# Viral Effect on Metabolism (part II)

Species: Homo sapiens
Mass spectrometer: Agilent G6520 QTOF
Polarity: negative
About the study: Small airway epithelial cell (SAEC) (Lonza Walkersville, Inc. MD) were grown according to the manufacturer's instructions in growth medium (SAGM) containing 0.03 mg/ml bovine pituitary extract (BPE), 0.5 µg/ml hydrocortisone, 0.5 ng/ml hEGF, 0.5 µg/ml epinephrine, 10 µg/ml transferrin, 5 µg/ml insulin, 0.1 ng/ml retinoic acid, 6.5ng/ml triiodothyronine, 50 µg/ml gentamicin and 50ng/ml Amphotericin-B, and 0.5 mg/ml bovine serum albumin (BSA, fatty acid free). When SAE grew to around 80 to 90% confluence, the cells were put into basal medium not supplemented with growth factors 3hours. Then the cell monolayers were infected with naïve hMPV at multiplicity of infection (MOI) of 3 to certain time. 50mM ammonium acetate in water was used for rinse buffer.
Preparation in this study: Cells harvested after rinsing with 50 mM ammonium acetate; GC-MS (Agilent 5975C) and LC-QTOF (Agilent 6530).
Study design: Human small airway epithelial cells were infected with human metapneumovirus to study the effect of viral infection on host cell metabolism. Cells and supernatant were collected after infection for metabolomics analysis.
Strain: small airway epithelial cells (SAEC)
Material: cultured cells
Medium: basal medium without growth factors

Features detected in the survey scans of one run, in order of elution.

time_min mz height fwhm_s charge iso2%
25.06 371.869 1.6e3 93 - -
25.06 221.031 1.6e3 31 - -
25.06 571.239 1.5e3 24 - -
25.06 307.018 1.5e3 12 - -
25.08 180.994 1.5e3 16 - -
25.08 261.061 1.5e3 15 - -
25.09 430.832 1.9e3 9 - -
25.11 260.921 2.0e3 95 - -
25.11 210.971 1.2e3 8 - -
25.13 286.099 1.7e3 36 - -
25.14 332.000 1.3e3 41 - -
25.16 314.880 1.7e3 16 - -
25.18 462.283 1.4e3 25 - -
25.19 263.038 2.1e3 30 - -
25.19 180.997 1.5e3 33 - -
25.19 364.890 1.3e3 132 - -
25.23 263.103 1.3e3 42 - -
25.23 419.264 1.2e3 23 - -
25.26 221.034 1.4e3 7 - -
25.29 592.334 1.3e3 10 - -
25.31 225.076 1.6e3 13 - -
25.31 371.001 1.4e3 12 - -
25.33 347.212 1.5e3 88 - -
25.34 341.027 1.3e3 14 - -
25.36 307.014 1.7e3 19 - -
25.36 489.289 1.5e3 15 - -
25.36 273.026 1.5e3 39 - -
25.36 211.065 1.4e3 29 - -
25.38 195.035 2.5e3 115 - -
25.38 365.231 1.5e3 15 - -
25.49 354.856 1.7e3 164 - -
25.49 235.041 1.3e3 10 - -
25.51 287.221 1.4e3 83 - -
25.53 608.380 1.5e3 16 - -
25.53 346.016 1.4e3 62 - -
25.54 168.965 2.2e3 259 - -
25.54 256.961 1.5e3 55 - -
25.56 274.052 1.5e3 53 - -
25.56 391.244 1.5e3 34 - -
25.56 221.030 1.4e3 17 - -
